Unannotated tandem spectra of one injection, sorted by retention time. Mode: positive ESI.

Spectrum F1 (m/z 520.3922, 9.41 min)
323.293 -- 1.00
163.075 -- 0.69
105.032 -- 0.33
219.136 -- 0.29
324.299 -- 0.26
164.078 -- 0.17
193.122 -- 0.15
221.151 -- 0.14
105.069 -- 0.09
222.116 -- 0.07
139.074 -- 0.07
183.121 -- 0.07
115.054 -- 0.06
125.064 -- 0.06
177.120 -- 0.06
262.249 -- 0.06
340.789 -- 0.06
107.041 -- 0.06
145.098 -- 0.06
163.111 -- 0.06
133.103 -- 0.05
175.109 -- 0.05
177.051 -- 0.05
463.216 -- 0.05
99.041 -- 0.05
159.117 -- 0.05
185.139 -- 0.05
214.965 -- 0.05

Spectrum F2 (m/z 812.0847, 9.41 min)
810.116 -- 1.00
812.093 -- 0.91
809.613 -- 0.90
283.261 -- 0.79
809.691 -- 0.58
808.688 -- 0.45
284.266 -- 0.23
173.153 -- 0.20
117.091 -- 0.16
175.131 -- 0.12
115.110 -- 0.11
365.133 -- 0.11
429.279 -- 0.10
499.466 -- 0.08
501.397 -- 0.08
285.268 -- 0.07
347.276 -- 0.07
485.347 -- 0.07
231.196 -- 0.06
807.666 -- 0.06
808.604 -- 0.06
760.580 -- 0.06
102.095 -- 0.05
337.102 -- 0.05
185.136 -- 0.05
466.349 -- 0.05
125.130 -- 0.05
228.899 -- 0.05

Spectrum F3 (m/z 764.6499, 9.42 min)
283.261 -- 1.00
764.661 -- 0.70
307.262 -- 0.15
761.602 -- 0.11
284.264 -- 0.10
762.629 -- 0.09
309.256 -- 0.07
127.073 -- 0.07
366.134 -- 0.07
155.135 -- 0.07
217.157 -- 0.07
251.207 -- 0.07
742.176 -- 0.07
113.134 -- 0.06
149.134 -- 0.06
189.164 -- 0.06
213.066 -- 0.06
438.339 -- 0.06
458.308 -- 0.06
464.323 -- 0.06
543.389 -- 0.06
748.578 -- 0.06
109.096 -- 0.06
112.087 -- 0.06
146.096 -- 0.06
285.277 -- 0.06
309.130 -- 0.06
331.230 -- 0.06

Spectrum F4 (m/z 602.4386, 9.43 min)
602.447 -- 1.00
317.169 -- 0.49
233.175 -- 0.14
279.231 -- 0.14
284.264 -- 0.14
318.180 -- 0.13
365.132 -- 0.11
411.365 -- 0.11
600.421 -- 0.10
243.174 -- 0.09
283.257 -- 0.09
297.191 -- 0.08
599.779 -- 0.08
356.281 -- 0.08
139.106 -- 0.08
279.184 -- 0.08
332.226 -- 0.08
599.444 -- 0.08
377.873 -- 0.08
397.793 -- 0.08
599.380 -- 0.08
155.100 -- 0.07
295.272 -- 0.07
409.786 -- 0.07
137.095 -- 0.07
177.109 -- 0.07
188.181 -- 0.07
255.133 -- 0.07

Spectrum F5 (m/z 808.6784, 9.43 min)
283.262 -- 1.00
808.686 -- 0.90
173.156 -- 0.43
284.263 -- 0.28
117.092 -- 0.14
115.112 -- 0.14
233.174 -- 0.13
806.670 -- 0.11
231.193 -- 0.11
269.718 -- 0.11
307.261 -- 0.10
298.738 -- 0.09
801.100 -- 0.09
270.220 -- 0.09
330.233 -- 0.08
485.344 -- 0.08
599.453 -- 0.07
214.153 -- 0.07
185.141 -- 0.07
243.173 -- 0.07
365.133 -- 0.07
530.920 -- 0.07
347.279 -- 0.06
714.533 -- 0.06
805.588 -- 0.06
115.990 -- 0.06
289.237 -- 0.06
301.727 -- 0.06

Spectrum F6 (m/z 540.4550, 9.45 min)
211.132 -- 1.00
193.120 -- 0.35
212.135 -- 0.20
133.100 -- 0.12
175.111 -- 0.11
99.044 -- 0.10
113.059 -- 0.06

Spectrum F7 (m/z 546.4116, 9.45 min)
546.420 -- 1.00
233.114 -- 0.87
543.394 -- 0.20
219.134 -- 0.19
526.490 -- 0.19
143.086 -- 0.18
173.152 -- 0.18
544.873 -- 0.18
272.192 -- 0.17
539.503 -- 0.17
503.290 -- 0.16
193.122 -- 0.15
235.129 -- 0.15
251.179 -- 0.15
357.092 -- 0.15
371.208 -- 0.15
528.381 -- 0.15
189.147 -- 0.14
255.228 -- 0.14
328.208 -- 0.14
415.298 -- 0.14
175.114 -- 0.13
365.124 -- 0.13
261.151 -- 0.13
321.939 -- 0.13
531.438 -- 0.13
323.297 -- 0.10
544.382 -- 0.10

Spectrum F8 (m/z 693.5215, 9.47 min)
693.530 -- 1.00
255.230 -- 0.19
691.504 -- 0.17
691.885 -- 0.16
686.028 -- 0.11
115.111 -- 0.10
173.153 -- 0.10
284.268 -- 0.10
371.238 -- 0.09
425.324 -- 0.09
689.533 -- 0.08
283.259 -- 0.08
309.276 -- 0.08
486.344 -- 0.08
175.135 -- 0.07
691.591 -- 0.07
119.098 -- 0.07
281.243 -- 0.07
380.284 -- 0.07
381.103 -- 0.07
685.021 -- 0.07
233.176 -- 0.07
689.593 -- 0.07
250.181 -- 0.06
429.301 -- 0.06
177.108 -- 0.06
195.100 -- 0.06
405.327 -- 0.06

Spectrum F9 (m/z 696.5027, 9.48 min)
693.530 -- 1.00
694.034 -- 0.96
696.511 -- 0.83
694.525 -- 0.64
173.151 -- 0.27
685.010 -- 0.23
115.112 -- 0.20
694.572 -- 0.19
283.262 -- 0.18
377.229 -- 0.18
310.277 -- 0.17
693.622 -- 0.16
693.208 -- 0.15
121.099 -- 0.13
687.503 -- 0.13
309.275 -- 0.12
117.090 -- 0.11
692.611 -- 0.11
679.445 -- 0.11
267.154 -- 0.11
687.999 -- 0.11
694.106 -- 0.10
567.333 -- 0.10
692.466 -- 0.09
185.129 -- 0.09
378.239 -- 0.09
694.416 -- 0.09
269.245 -- 0.08

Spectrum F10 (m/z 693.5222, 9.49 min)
693.529 -- 1.00
255.231 -- 0.18
115.110 -- 0.13
231.201 -- 0.10
685.016 -- 0.10
173.152 -- 0.07
690.504 -- 0.07
679.456 -- 0.06
429.277 -- 0.06
337.099 -- 0.06
680.459 -- 0.05
686.021 -- 0.05
691.518 -- 0.05
310.280 -- 0.05
331.219 -- 0.05
691.445 -- 0.05
371.237 -- 0.05
687.498 -- 0.05
328.287 -- 0.05
395.241 -- 0.04
283.257 -- 0.04
269.251 -- 0.04
117.087 -- 0.04
256.232 -- 0.04
689.524 -- 0.04
652.370 -- 0.04

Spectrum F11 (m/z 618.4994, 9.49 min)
395.366 -- 1.00
396.371 -- 0.39
413.377 -- 0.16
133.102 -- 0.13
159.118 -- 0.11
618.508 -- 0.09
284.806 -- 0.09
295.191 -- 0.09
381.114 -- 0.09
185.130 -- 0.08
615.455 -- 0.08
129.057 -- 0.08
283.258 -- 0.07
301.301 -- 0.07
145.102 -- 0.07
200.153 -- 0.07
329.254 -- 0.07
408.370 -- 0.07
611.979 -- 0.07
211.097 -- 0.07
506.457 -- 0.07
519.838 -- 0.07
131.084 -- 0.06
192.104 -- 0.06
255.136 -- 0.06
269.249 -- 0.06
366.131 -- 0.06
616.450 -- 0.06

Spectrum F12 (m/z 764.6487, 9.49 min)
764.657 -- 1.00
283.262 -- 0.92
307.263 -- 0.28
284.266 -- 0.25
762.641 -- 0.19
762.566 -- 0.12
359.316 -- 0.11
477.318 -- 0.09
289.247 -- 0.08
761.580 -- 0.08
269.137 -- 0.07
323.289 -- 0.07
159.117 -- 0.07
231.178 -- 0.07
333.238 -- 0.07
441.863 -- 0.07
141.110 -- 0.06
247.233 -- 0.06
263.168 -- 0.06
333.866 -- 0.06
351.206 -- 0.06
595.342 -- 0.06
97.103 -- 0.06
122.100 -- 0.06
147.073 -- 0.06
157.105 -- 0.06
509.329 -- 0.06
758.580 -- 0.06

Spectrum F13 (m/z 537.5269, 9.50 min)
211.131 -- 1.00
282.277 -- 0.85
534.411 -- 0.29
175.109 -- 0.22
535.418 -- 0.20
310.305 -- 0.15
299.303 -- 0.15
193.121 -- 0.13
212.139 -- 0.11
251.160 -- 0.11
281.297 -- 0.11
109.104 -- 0.10
99.041 -- 0.10
243.211 -- 0.10
279.230 -- 0.10
305.231 -- 0.10
392.347 -- 0.10
151.103 -- 0.09
238.113 -- 0.09
520.454 -- 0.09
129.055 -- 0.08
176.105 -- 0.08
283.278 -- 0.08
322.160 -- 0.08
426.305 -- 0.08
461.339 -- 0.08
125.059 -- 0.08
137.125 -- 0.08

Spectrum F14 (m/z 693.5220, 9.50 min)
693.530 -- 1.00
173.153 -- 0.09
685.016 -- 0.07
685.511 -- 0.07
255.231 -- 0.06
115.110 -- 0.04
231.195 -- 0.04
691.524 -- 0.04
687.502 -- 0.03
117.091 -- 0.03
690.531 -- 0.03
691.011 -- 0.02
309.277 -- 0.02
281.242 -- 0.02
311.283 -- 0.02
691.876 -- 0.02
310.281 -- 0.02
233.173 -- 0.01
675.466 -- 0.01
687.999 -- 0.01
289.240 -- 0.01

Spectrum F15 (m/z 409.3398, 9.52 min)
195.125 -- 1.00
363.307 -- 0.85
251.047 -- 0.74
265.140 -- 0.54
406.372 -- 0.50
97.064 -- 0.48
181.103 -- 0.46
107.051 -- 0.44
119.087 -- 0.44
177.093 -- 0.43
366.150 -- 0.43
395.216 -- 0.43
407.186 -- 0.43
169.191 -- 0.39
191.171 -- 0.39
257.220 -- 0.39
143.000 -- 0.37
146.105 -- 0.37
173.097 -- 0.37
205.185 -- 0.37
270.195 -- 0.37
303.819 -- 0.37
243.953 -- 0.35
383.743 -- 0.35
203.177 -- 0.33
407.363 -- 0.33
391.352 -- 0.28

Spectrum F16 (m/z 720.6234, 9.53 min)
283.262 -- 1.00
307.263 -- 0.41
309.278 -- 0.37
284.267 -- 0.33
308.270 -- 0.25
718.618 -- 0.20
421.341 -- 0.17
718.534 -- 0.17
483.865 -- 0.16
299.242 -- 0.14
443.323 -- 0.14
719.053 -- 0.14
271.269 -- 0.13
717.521 -- 0.13
425.263 -- 0.13
594.411 -- 0.13
335.230 -- 0.12
335.259 -- 0.12
482.357 -- 0.12
683.576 -- 0.12
272.192 -- 0.12
254.286 -- 0.11
277.208 -- 0.11
355.313 -- 0.11
391.202 -- 0.11
232.183 -- 0.11
237.138 -- 0.11
300.277 -- 0.11

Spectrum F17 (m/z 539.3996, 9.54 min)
539.406 -- 1.00
537.532 -- 0.23
282.278 -- 0.16
254.247 -- 0.09
283.164 -- 0.09
212.138 -- 0.08
264.199 -- 0.08
173.150 -- 0.07
299.305 -- 0.07
129.057 -- 0.07
239.162 -- 0.07
339.715 -- 0.06
177.109 -- 0.06
285.243 -- 0.06
519.380 -- 0.06
145.100 -- 0.06
179.108 -- 0.06
183.115 -- 0.06
195.100 -- 0.06
343.990 -- 0.06
130.071 -- 0.05
195.139 -- 0.05
223.133 -- 0.05
253.254 -- 0.05
283.278 -- 0.05
310.308 -- 0.05
312.822 -- 0.05
313.160 -- 0.05

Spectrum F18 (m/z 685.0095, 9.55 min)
685.015 -- 1.00
681.553 -- 0.22
173.149 -- 0.22
330.238 -- 0.21
682.571 -- 0.21
231.193 -- 0.20
403.240 -- 0.20
301.213 -- 0.18
233.170 -- 0.17
683.505 -- 0.16
115.111 -- 0.16
269.713 -- 0.15
366.135 -- 0.15
545.354 -- 0.15
401.223 -- 0.14
167.108 -- 0.13
365.127 -- 0.13
649.545 -- 0.13
682.874 -- 0.12
155.130 -- 0.12
275.103 -- 0.12
665.614 -- 0.12
195.122 -- 0.11
339.240 -- 0.11
299.234 -- 0.11
113.054 -- 0.11
115.139 -- 0.11
247.237 -- 0.11

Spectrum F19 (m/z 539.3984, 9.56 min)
539.405 -- 1.00
283.167 -- 0.25
537.529 -- 0.20
537.426 -- 0.13
239.163 -- 0.11
284.165 -- 0.10
537.386 -- 0.10
281.295 -- 0.09
327.200 -- 0.08
252.160 -- 0.07
269.150 -- 0.07
299.305 -- 0.07
527.595 -- 0.07
108.091 -- 0.07
249.141 -- 0.07
295.296 -- 0.07
331.704 -- 0.07
393.865 -- 0.07
255.253 -- 0.07
361.853 -- 0.07
152.153 -- 0.06
193.081 -- 0.06
221.159 -- 0.06
245.147 -- 0.06
282.284 -- 0.06
211.130 -- 0.06
273.098 -- 0.06
163.115 -- 0.06

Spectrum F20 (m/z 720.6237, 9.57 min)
720.632 -- 1.00
283.262 -- 0.90
307.264 -- 0.28
718.618 -- 0.19
378.196 -- 0.18
177.089 -- 0.14
308.267 -- 0.13
309.281 -- 0.12
284.266 -- 0.12
501.375 -- 0.12
683.577 -- 0.10
684.593 -- 0.10
578.336 -- 0.10
189.126 -- 0.09
313.196 -- 0.09
411.288 -- 0.09
125.055 -- 0.09
310.280 -- 0.08
105.037 -- 0.08
150.134 -- 0.08
351.285 -- 0.08
376.224 -- 0.08
443.335 -- 0.08
251.040 -- 0.08
409.359 -- 0.08
481.401 -- 0.08
301.229 -- 0.07
703.670 -- 0.07

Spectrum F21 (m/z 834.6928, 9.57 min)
309.279 -- 1.00
834.701 -- 0.74
310.281 -- 0.14
119.085 -- 0.10
831.598 -- 0.08
832.584 -- 0.08
365.130 -- 0.07
831.098 -- 0.07
369.789 -- 0.07
832.676 -- 0.06
141.114 -- 0.06
154.099 -- 0.06
213.190 -- 0.06
444.361 -- 0.06
604.795 -- 0.06
633.481 -- 0.06
831.912 -- 0.06
151.110 -- 0.05
340.730 -- 0.05
366.140 -- 0.05
759.023 -- 0.05
118.095 -- 0.05
311.140 -- 0.05
411.353 -- 0.05
418.000 -- 0.05
818.087 -- 0.05
227.133 -- 0.05
232.195 -- 0.05

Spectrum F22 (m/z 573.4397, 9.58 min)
573.445 -- 1.00
337.101 -- 0.21
251.198 -- 0.13
269.245 -- 0.12
555.413 -- 0.11
125.064 -- 0.10
528.491 -- 0.09
261.148 -- 0.08
321.229 -- 0.08
279.234 -- 0.08
211.129 -- 0.07
261.097 -- 0.07
308.253 -- 0.07
309.284 -- 0.07
528.619 -- 0.07
317.210 -- 0.07
401.911 -- 0.07
403.739 -- 0.07
455.367 -- 0.07
177.088 -- 0.07
223.151 -- 0.07
227.124 -- 0.07
405.935 -- 0.07
412.360 -- 0.07
541.509 -- 0.07
571.338 -- 0.07
107.971 -- 0.06
119.083 -- 0.06

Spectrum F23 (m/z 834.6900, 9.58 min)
834.703 -- 1.00
309.277 -- 0.76
310.279 -- 0.25
832.693 -- 0.11
832.597 -- 0.10
95.084 -- 0.09
135.114 -- 0.09
123.119 -- 0.07
832.244 -- 0.07
441.341 -- 0.06
799.564 -- 0.06
833.124 -- 0.06
107.084 -- 0.06
109.099 -- 0.06
443.808 -- 0.06
669.621 -- 0.05
195.139 -- 0.05
215.169 -- 0.05
283.265 -- 0.05
366.192 -- 0.05
698.484 -- 0.05
830.116 -- 0.05
830.603 -- 0.05
830.903 -- 0.05
93.069 -- 0.05
176.142 -- 0.05
295.063 -- 0.05
517.356 -- 0.05

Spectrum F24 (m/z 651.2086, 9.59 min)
337.103 -- 1.00
338.105 -- 0.21
255.229 -- 0.19
295.187 -- 0.11
648.580 -- 0.10
256.241 -- 0.09
379.244 -- 0.09
296.192 -- 0.08
261.109 -- 0.07
365.132 -- 0.07
649.474 -- 0.07
294.156 -- 0.07
649.005 -- 0.07
647.488 -- 0.06
161.132 -- 0.06
175.099 -- 0.06
373.274 -- 0.06
155.103 -- 0.06
291.274 -- 0.06
344.229 -- 0.06
648.483 -- 0.06
175.141 -- 0.06
209.114 -- 0.06
222.127 -- 0.06
240.056 -- 0.06
277.179 -- 0.06
303.261 -- 0.06
619.508 -- 0.06

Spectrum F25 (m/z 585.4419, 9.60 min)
585.448 -- 1.00
167.104 -- 0.14
247.246 -- 0.13
283.265 -- 0.12
549.460 -- 0.11
147.047 -- 0.11
121.105 -- 0.09
567.461 -- 0.09
255.231 -- 0.09
263.160 -- 0.09
583.588 -- 0.09
99.039 -- 0.08
193.125 -- 0.08
225.162 -- 0.08
301.176 -- 0.08
97.115 -- 0.08
176.110 -- 0.08
289.269 -- 0.08
119.078 -- 0.07
139.910 -- 0.07
238.153 -- 0.07
295.265 -- 0.07
306.257 -- 0.07
93.067 -- 0.07
127.077 -- 0.07
215.140 -- 0.07
430.309 -- 0.07
192.107 -- 0.07

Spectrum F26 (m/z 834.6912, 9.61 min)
834.700 -- 1.00
309.276 -- 0.84
310.282 -- 0.24
832.693 -- 0.12
832.589 -- 0.10
365.134 -- 0.10
831.884 -- 0.08
635.464 -- 0.08
219.104 -- 0.07
121.105 -- 0.07
249.163 -- 0.07
751.603 -- 0.07
765.561 -- 0.07
115.073 -- 0.06
228.195 -- 0.06
251.198 -- 0.06
431.097 -- 0.06
481.363 -- 0.06
832.254 -- 0.06
99.037 -- 0.06
107.967 -- 0.06
109.100 -- 0.06
303.230 -- 0.06
307.257 -- 0.06
311.291 -- 0.06
395.362 -- 0.06
302.210 -- 0.06
497.304 -- 0.06

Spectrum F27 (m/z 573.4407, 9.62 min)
573.448 -- 1.00
261.122 -- 0.09
571.431 -- 0.09
283.259 -- 0.07
570.467 -- 0.07
261.145 -- 0.07
229.076 -- 0.06
337.097 -- 0.06
451.350 -- 0.06
110.067 -- 0.06
113.056 -- 0.05
166.081 -- 0.05
239.163 -- 0.05
262.144 -- 0.05
512.488 -- 0.05
295.220 -- 0.05
365.150 -- 0.05
144.091 -- 0.05
181.161 -- 0.05
235.167 -- 0.05
445.334 -- 0.05
505.876 -- 0.05
158.962 -- 0.05
221.154 -- 0.05
256.908 -- 0.05
301.170 -- 0.05
393.234 -- 0.05
538.003 -- 0.05

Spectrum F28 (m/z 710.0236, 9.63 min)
365.134 -- 1.00
309.279 -- 0.28
366.138 -- 0.24
710.033 -- 0.09
310.277 -- 0.08
365.082 -- 0.05
367.138 -- 0.05

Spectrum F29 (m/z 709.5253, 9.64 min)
365.135 -- 1.00
366.137 -- 0.25
309.276 -- 0.24
709.534 -- 0.18
310.282 -- 0.07
707.562 -- 0.04
311.284 -- 0.04

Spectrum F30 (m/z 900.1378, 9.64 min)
897.174 -- 1.00
896.680 -- 0.47
897.690 -- 0.43
173.154 -- 0.38
898.179 -- 0.26
117.093 -- 0.16
231.190 -- 0.13
896.773 -- 0.11
115.111 -- 0.10
585.443 -- 0.08
897.815 -- 0.08
186.135 -- 0.08
895.645 -- 0.08
898.333 -- 0.08
313.219 -- 0.07
272.149 -- 0.07
183.207 -- 0.07
185.135 -- 0.07
357.295 -- 0.07
482.933 -- 0.07
898.064 -- 0.07
174.156 -- 0.06
714.990 -- 0.06
118.091 -- 0.06
421.370 -- 0.06
116.115 -- 0.06
233.169 -- 0.06
283.258 -- 0.06

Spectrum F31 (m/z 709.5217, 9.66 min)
365.134 -- 1.00
366.137 -- 0.30
309.278 -- 0.18
310.278 -- 0.09
367.138 -- 0.04
706.526 -- 0.04

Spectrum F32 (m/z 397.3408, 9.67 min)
397.346 -- 1.00
395.367 -- 0.11
157.101 -- 0.04
299.165 -- 0.04
119.084 -- 0.04
161.100 -- 0.04
107.050 -- 0.04
109.098 -- 0.04
123.087 -- 0.03
177.165 -- 0.03
129.064 -- 0.03
155.078 -- 0.03
134.095 -- 0.03
175.059 -- 0.03
213.162 -- 0.03
243.937 -- 0.03
291.193 -- 0.03
357.272 -- 0.03
365.219 -- 0.03
378.331 -- 0.03
125.097 -- 0.03
135.112 -- 0.03
189.158 -- 0.03
205.106 -- 0.03
226.954 -- 0.03
118.072 -- 0.03
143.081 -- 0.03
159.120 -- 0.03

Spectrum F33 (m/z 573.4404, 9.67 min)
573.447 -- 1.00
141.114 -- 0.10
281.243 -- 0.09
555.419 -- 0.07
571.417 -- 0.07
239.165 -- 0.06
553.451 -- 0.06
571.453 -- 0.06
570.040 -- 0.05
337.104 -- 0.05
537.000 -- 0.05
253.253 -- 0.05
309.260 -- 0.05
388.160 -- 0.05
295.225 -- 0.05
371.281 -- 0.05
474.282 -- 0.05
133.079 -- 0.05
245.218 -- 0.05
289.171 -- 0.05
300.270 -- 0.05
310.278 -- 0.05
365.132 -- 0.05
396.365 -- 0.05
269.242 -- 0.04
299.277 -- 0.04
362.250 -- 0.04
363.212 -- 0.04

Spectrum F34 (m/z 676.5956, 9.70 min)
365.135 -- 1.00
337.103 -- 0.53
283.263 -- 0.41
366.138 -- 0.27
676.604 -- 0.22
307.261 -- 0.16
338.108 -- 0.14
284.264 -- 0.12
361.239 -- 0.08
674.501 -- 0.07
673.500 -- 0.06
391.239 -- 0.06
674.589 -- 0.06
458.352 -- 0.06
657.563 -- 0.06
251.166 -- 0.05
640.560 -- 0.05
309.278 -- 0.05
379.246 -- 0.05
105.069 -- 0.04
117.092 -- 0.04
360.236 -- 0.04
137.105 -- 0.04
183.208 -- 0.04
263.239 -- 0.04
301.208 -- 0.04

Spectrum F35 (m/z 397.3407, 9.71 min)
397.345 -- 1.00
159.115 -- 0.04
367.201 -- 0.03
395.366 -- 0.03
145.098 -- 0.03
105.067 -- 0.03
368.063 -- 0.03
130.082 -- 0.02
231.215 -- 0.02
163.145 -- 0.02
119.091 -- 0.02
177.114 -- 0.02
203.174 -- 0.02
249.157 -- 0.02
299.159 -- 0.02
395.247 -- 0.02
91.053 -- 0.02
222.857 -- 0.02
269.871 -- 0.02
311.252 -- 0.02
377.318 -- 0.02
169.105 -- 0.02
173.144 -- 0.02
369.190 -- 0.02
141.909 -- 0.02
195.113 -- 0.02
241.194 -- 0.02
368.330 -- 0.02

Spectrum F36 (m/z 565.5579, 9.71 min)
565.564 -- 1.00
310.309 -- 0.64
282.277 -- 0.61
283.285 -- 0.18
311.312 -- 0.17
281.293 -- 0.16
299.302 -- 0.14
327.337 -- 0.12
309.324 -- 0.09
563.505 -- 0.08
98.083 -- 0.05
277.217 -- 0.05
101.089 -- 0.04
119.083 -- 0.04
130.162 -- 0.04
239.123 -- 0.04
263.240 -- 0.04
285.277 -- 0.04
95.045 -- 0.04
159.122 -- 0.04
214.158 -- 0.04
249.180 -- 0.04
253.174 -- 0.04
262.254 -- 0.04
301.308 -- 0.04
310.272 -- 0.04
312.319 -- 0.04
463.314 -- 0.04

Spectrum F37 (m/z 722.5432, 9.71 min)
283.263 -- 1.00
720.634 -- 0.60
284.265 -- 0.21
173.151 -- 0.16
115.112 -- 0.10
231.199 -- 0.07
719.493 -- 0.07
307.264 -- 0.07
720.543 -- 0.06
233.176 -- 0.06
715.026 -- 0.06
720.014 -- 0.06
116.116 -- 0.06
117.091 -- 0.06
719.615 -- 0.05
714.546 -- 0.05
298.744 -- 0.05
283.174 -- 0.05
243.152 -- 0.05
718.633 -- 0.05
239.145 -- 0.04
308.269 -- 0.04
115.075 -- 0.04
365.134 -- 0.04
371.234 -- 0.04
584.400 -- 0.04
719.555 -- 0.04

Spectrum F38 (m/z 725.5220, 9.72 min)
723.053 -- 1.00
725.529 -- 0.81
722.551 -- 0.81
723.557 -- 0.46
173.153 -- 0.19
722.623 -- 0.17
714.041 -- 0.14
283.261 -- 0.13
115.110 -- 0.12
231.201 -- 0.11
117.089 -- 0.10
233.168 -- 0.09
284.263 -- 0.09
722.313 -- 0.08
337.100 -- 0.07
641.449 -- 0.06
721.317 -- 0.06
716.510 -- 0.06
545.365 -- 0.06
661.455 -- 0.06
721.635 -- 0.06
175.134 -- 0.05
714.540 -- 0.05
283.301 -- 0.05
174.161 -- 0.05
299.230 -- 0.05
321.254 -- 0.05

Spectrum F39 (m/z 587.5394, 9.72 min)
587.546 -- 1.00
549.449 -- 0.10
585.436 -- 0.10
95.084 -- 0.09
370.316 -- 0.07
366.816 -- 0.07
255.225 -- 0.06
454.858 -- 0.06
371.231 -- 0.05
117.093 -- 0.05
129.066 -- 0.05
408.378 -- 0.05
550.455 -- 0.05
97.025 -- 0.05
133.079 -- 0.05
209.114 -- 0.05
227.196 -- 0.05
267.216 -- 0.05
294.268 -- 0.05
330.254 -- 0.05
337.104 -- 0.05
518.107 -- 0.05
567.405 -- 0.05
573.512 -- 0.05
97.064 -- 0.04
121.104 -- 0.04
221.159 -- 0.04
263.211 -- 0.04

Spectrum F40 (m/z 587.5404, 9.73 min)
587.545 -- 1.00
550.449 -- 0.11
551.454 -- 0.08
585.391 -- 0.07
585.467 -- 0.07
175.950 -- 0.06
361.724 -- 0.06
584.436 -- 0.05
283.258 -- 0.05
549.454 -- 0.05
365.143 -- 0.05
307.263 -- 0.04
280.241 -- 0.04
489.853 -- 0.04
202.115 -- 0.04
197.121 -- 0.04
277.178 -- 0.04
568.487 -- 0.04
161.127 -- 0.04
243.941 -- 0.04
273.144 -- 0.04
506.081 -- 0.04
571.243 -- 0.04
227.199 -- 0.03
233.172 -- 0.03
279.234 -- 0.03
302.182 -- 0.03
581.534 -- 0.03

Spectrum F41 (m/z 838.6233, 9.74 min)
838.635 -- 1.00
309.277 -- 0.53
835.703 -- 0.43
227.200 -- 0.32
834.694 -- 0.30
173.150 -- 0.24
836.698 -- 0.23
836.559 -- 0.21
310.284 -- 0.19
836.633 -- 0.18
228.203 -- 0.15
193.144 -- 0.15
233.178 -- 0.14
133.093 -- 0.13
402.242 -- 0.13
279.247 -- 0.13
309.239 -- 0.12
169.121 -- 0.12
269.241 -- 0.12
830.117 -- 0.12
130.159 -- 0.11
183.209 -- 0.11
209.121 -- 0.11
302.178 -- 0.11
336.293 -- 0.11
803.622 -- 0.11
835.770 -- 0.11
282.686 -- 0.11

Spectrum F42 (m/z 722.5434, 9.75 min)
722.552 -- 1.00
283.262 -- 0.37
720.632 -- 0.17
284.267 -- 0.09
173.153 -- 0.07
233.173 -- 0.05
714.542 -- 0.05
714.034 -- 0.05
115.112 -- 0.04
719.536 -- 0.04
298.734 -- 0.03
117.090 -- 0.03
175.129 -- 0.03
231.196 -- 0.03
174.156 -- 0.03
116.116 -- 0.02
356.784 -- 0.02
381.111 -- 0.02
430.292 -- 0.02
291.213 -- 0.02
715.038 -- 0.02
427.295 -- 0.02

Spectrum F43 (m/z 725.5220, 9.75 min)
722.552 -- 1.00
723.053 -- 0.92
725.532 -- 0.69
723.555 -- 0.49
173.153 -- 0.18
115.110 -- 0.12
715.044 -- 0.09
284.269 -- 0.08
283.262 -- 0.08
714.035 -- 0.07
117.091 -- 0.06
721.646 -- 0.06
714.539 -- 0.05
722.322 -- 0.05
716.511 -- 0.05
337.099 -- 0.04

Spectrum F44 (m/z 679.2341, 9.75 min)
365.135 -- 1.00
337.104 -- 0.51
366.137 -- 0.23
283.262 -- 0.23
338.107 -- 0.16
677.614 -- 0.12
676.610 -- 0.12
677.529 -- 0.07
367.141 -- 0.07
284.265 -- 0.05

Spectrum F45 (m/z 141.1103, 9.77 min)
141.113 -- 1.00
112.086 -- 0.28
113.085 -- 0.07
119.976 -- 0.04
118.967 -- 0.04
98.071 -- 0.03

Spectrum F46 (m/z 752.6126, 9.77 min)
752.617 -- 1.00
227.198 -- 0.85
228.199 -- 0.27
365.130 -- 0.13
173.155 -- 0.12
233.175 -- 0.12
493.339 -- 0.11
117.071 -- 0.10
418.139 -- 0.10
325.193 -- 0.10
549.440 -- 0.10
391.265 -- 0.10
444.340 -- 0.10
615.461 -- 0.10
95.092 -- 0.09
291.166 -- 0.09
109.066 -- 0.09
115.113 -- 0.09
167.105 -- 0.09
339.956 -- 0.09
158.964 -- 0.08
243.943 -- 0.08
330.734 -- 0.08
407.378 -- 0.08
747.950 -- 0.08
143.102 -- 0.08
331.190 -- 0.08
395.247 -- 0.08

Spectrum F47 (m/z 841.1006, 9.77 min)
839.138 -- 1.00
838.635 -- 0.69
841.111 -- 0.57
115.110 -- 0.21
227.201 -- 0.16
117.090 -- 0.12
173.152 -- 0.12
837.627 -- 0.10
233.174 -- 0.09
525.337 -- 0.09
839.559 -- 0.08
174.155 -- 0.08
311.217 -- 0.08
99.080 -- 0.07
601.416 -- 0.07
159.142 -- 0.07
193.125 -- 0.07
231.194 -- 0.07
467.294 -- 0.07
836.691 -- 0.07
167.107 -- 0.07
771.596 -- 0.07
171.112 -- 0.07
258.820 -- 0.07
476.662 -- 0.07
546.350 -- 0.07
756.872 -- 0.07
838.796 -- 0.07

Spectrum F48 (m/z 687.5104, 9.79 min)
687.517 -- 1.00
309.277 -- 0.83
401.230 -- 0.28
310.283 -- 0.26
685.492 -- 0.21
684.520 -- 0.11
169.167 -- 0.10
283.262 -- 0.10
685.976 -- 0.09
335.204 -- 0.08
523.057 -- 0.07
625.473 -- 0.07
359.029 -- 0.07
586.931 -- 0.07
129.989 -- 0.07
511.369 -- 0.07
99.045 -- 0.07
149.130 -- 0.07
190.163 -- 0.07
268.222 -- 0.07
273.184 -- 0.07
404.235 -- 0.07
413.367 -- 0.07
265.246 -- 0.06
109.104 -- 0.06
165.163 -- 0.06
247.238 -- 0.06
271.183 -- 0.06

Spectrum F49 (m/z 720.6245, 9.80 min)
283.262 -- 1.00
720.632 -- 0.60
173.154 -- 0.37
231.193 -- 0.31
269.719 -- 0.26
233.174 -- 0.24
214.154 -- 0.23
115.113 -- 0.17
289.237 -- 0.15
117.089 -- 0.15
714.038 -- 0.15
243.177 -- 0.13
714.533 -- 0.12
284.265 -- 0.11
327.763 -- 0.11
270.220 -- 0.11
175.136 -- 0.09
299.238 -- 0.09
538.430 -- 0.09
307.261 -- 0.08
405.322 -- 0.08
347.281 -- 0.07
715.553 -- 0.07
298.741 -- 0.07
272.194 -- 0.07
116.117 -- 0.07
301.219 -- 0.07
330.240 -- 0.07

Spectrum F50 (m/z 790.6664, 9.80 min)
790.674 -- 1.00
309.279 -- 0.83
310.281 -- 0.13
307.264 -- 0.08
788.662 -- 0.07
89.060 -- 0.06
95.084 -- 0.05
252.197 -- 0.05
365.137 -- 0.05
532.030 -- 0.05
279.310 -- 0.05
115.111 -- 0.05
165.088 -- 0.05
253.117 -- 0.05
787.065 -- 0.05
115.073 -- 0.05
119.085 -- 0.05
123.115 -- 0.05
151.110 -- 0.05
337.121 -- 0.05
788.918 -- 0.05
133.088 -- 0.05
151.149 -- 0.05
255.231 -- 0.05
612.427 -- 0.05
101.061 -- 0.04
464.286 -- 0.04
226.953 -- 0.04

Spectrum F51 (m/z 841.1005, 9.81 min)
838.633 -- 1.00
839.139 -- 0.76
841.112 -- 0.61
117.091 -- 0.22
173.152 -- 0.14
175.131 -- 0.12
615.437 -- 0.11
337.092 -- 0.10
836.708 -- 0.09
281.251 -- 0.09
667.277 -- 0.09
118.094 -- 0.08
366.135 -- 0.08
680.602 -- 0.08
289.234 -- 0.08
587.536 -- 0.08
233.172 -- 0.07
346.169 -- 0.07
496.307 -- 0.07
838.043 -- 0.07
838.112 -- 0.07
117.119 -- 0.07
487.324 -- 0.07
499.248 -- 0.07
838.565 -- 0.07
116.071 -- 0.07
272.274 -- 0.07
309.279 -- 0.07

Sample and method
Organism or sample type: Homo sapiens
MS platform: maXis
Material: skin swab
Project: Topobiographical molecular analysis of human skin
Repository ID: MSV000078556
